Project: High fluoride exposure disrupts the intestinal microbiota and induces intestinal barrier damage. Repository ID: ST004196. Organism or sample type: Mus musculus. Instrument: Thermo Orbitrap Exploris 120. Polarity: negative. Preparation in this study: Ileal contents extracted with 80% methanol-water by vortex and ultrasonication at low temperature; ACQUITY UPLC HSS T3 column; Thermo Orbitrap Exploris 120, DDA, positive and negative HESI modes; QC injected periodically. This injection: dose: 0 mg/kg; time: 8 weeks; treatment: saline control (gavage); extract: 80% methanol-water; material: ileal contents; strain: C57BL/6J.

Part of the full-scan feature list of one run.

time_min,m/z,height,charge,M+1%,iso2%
6.07,478.2722,2.3e6,1,32,32
6.07,250.1444,1.8e6,1,17,-
6.07,847.5828,1.5e6,1,60,18
6.07,509.2316,1.5e6,1,33,8
6.07,560.2312,1.4e6,1,41,11
6.07,510.2828,1.4e6,1,30,-
6.07,347.1704,1.0e6,1,20,-
6.07,785.5674,6.7e5,1,47,-
6.07,827.5563,6.3e5,1,48,19
6.07,582.2134,4.2e5,-,-,-
6.07,852.6094,4.2e5,1,58,-
6.07,907.5797,4.0e5,-,-,-
6.07,823.5824,1.6e6,1,50,14
6.07,588.2259,1.1e6,1,38,-
6.07,761.5673,4.9e5,-,-,-
6.07,236.8166,4.5e5,-,-,-
6.08,416.2565,8.2e5,1,27,36
6.08,445.2826,4.4e5,1,31,26
6.08,295.2272,2.5e6,1,18,-
6.08,541.1214,4.7e5,-,-,-
6.08,543.1184,4.2e5,1,23,-
6.08,448.2674,4.0e5,1,29,-
6.09,486.2852,4.9e5,-,-,-
6.10,249.1491,6.6e5,1,16,-
6.11,492.3110,1.1e6,1,32,-
6.11,495.2159,1.2e6,1,29,11
6.11,492.2050,1.1e6,1,29,8
6.11,635.3791,6.5e5,1,44,-
6.12,577.3736,1.1e6,1,39,-
6.12,423.2489,3.9e5,1,31,-
6.12,396.2301,1.9e6,1,25,30
6.12,521.0949,6.8e5,1,25,88
6.12,428.2409,6.5e5,1,27,-
6.12,721.5146,6.1e5,1,40,23
6.12,430.2955,5.3e5,1,31,-
6.12,478.1895,5.3e5,1,31,-
6.12,479.1527,4.7e5,1,41,31
6.13,429.2849,9.2e5,-,-,-
6.13,847.4897,4.6e5,-,-,-
6.14,697.5153,9.0e5,1,44,18
6.14,324.2538,7.9e5,1,26,-
6.14,153.8682,2.1e6,-,-,-
6.15,673.5149,1.8e6,1,48,16
6.15,476.1712,4.3e5,1,33,-
6.15,454.1893,4.1e5,1,32,-
6.15,372.2302,3.4e6,1,20,33
6.15,432.2569,2.5e6,1,25,-
6.15,404.2409,1.3e6,1,18,-
6.15,497.0951,8.8e5,1,27,89
6.15,802.5594,7.6e5,1,52,24
6.15,455.1529,7.4e5,1,34,31
6.15,532.1817,6.6e5,1,45,-
6.15,399.2490,6.3e5,1,23,-
6.15,579.3894,6.3e5,1,38,-
6.15,428.2829,4.6e5,-,-,-
6.15,116.9307,4.3e5,-,-,-
6.16,117.9284,3.0e6,-,-,-
6.16,342.2640,1.8e6,1,22,-
6.16,408.2568,1.4e6,1,28,5
6.16,819.4936,8.5e5,-,-,-
6.16,442.1893,4.6e5,1,36,-
6.17,98.9390,2.5e6,-,-,-
6.18,398.2691,3.5e6,1,26,4
6.18,386.2691,9.2e5,1,30,-
6.18,498.1943,5.9e5,1,40,-
6.18,410.2902,8.0e5,1,29,-
6.19,479.3370,1.5e6,1,28,5
6.19,91.0035,1.5e6,-,-,-
6.20,98.9390,2.4e6,-,-,-
6.20,580.2339,1.3e6,-,-,-
6.21,548.2962,3.9e5,1,25,-
6.21,607.3843,1.9e6,1,40,9
6.21,568.2365,9.4e5,1,46,14
6.21,500.2102,7.1e5,1,35,-
6.21,581.2362,5.3e5,1,25,-
6.22,257.2118,9.5e5,1,17,-
6.23,408.2569,7.7e5,1,23,-
6.24,506.2208,1.3e6,1,33,-
6.24,376.2859,1.2e6,1,29,-
6.24,295.2272,5.0e5,1,18,-
6.24,474.1946,1.8e6,1,33,-
6.24,410.2458,6.6e5,1,28,33
6.25,437.2457,2.7e6,1,31,31
6.25,501.1941,8.2e5,1,40,13
6.25,100.9292,4.2e5,-,-,-
6.26,762.5726,6.7e5,1,47,-
6.26,417.2847,4.4e5,-,-,-
6.26,820.4956,4.4e5,-,-,-
6.27,100.9355,1.2e6,-,-,-
6.27,418.2954,2.7e6,1,28,5
6.27,98.9390,2.7e6,-,-,-
6.27,386.2458,1.6e6,1,22,29
6.27,640.2914,1.0e6,-,-,-
6.27,418.2570,5.1e5,-,-,-
6.27,100.9292,4.4e5,-,-,-
6.27,511.1107,4.4e5,1,31,84
6.27,413.2648,3.9e5,-,-,-
6.28,668.2863,6.9e5,-,-,-
6.29,468.2051,2.2e6,1,34,8
6.29,558.3325,5.0e5,-,-,-
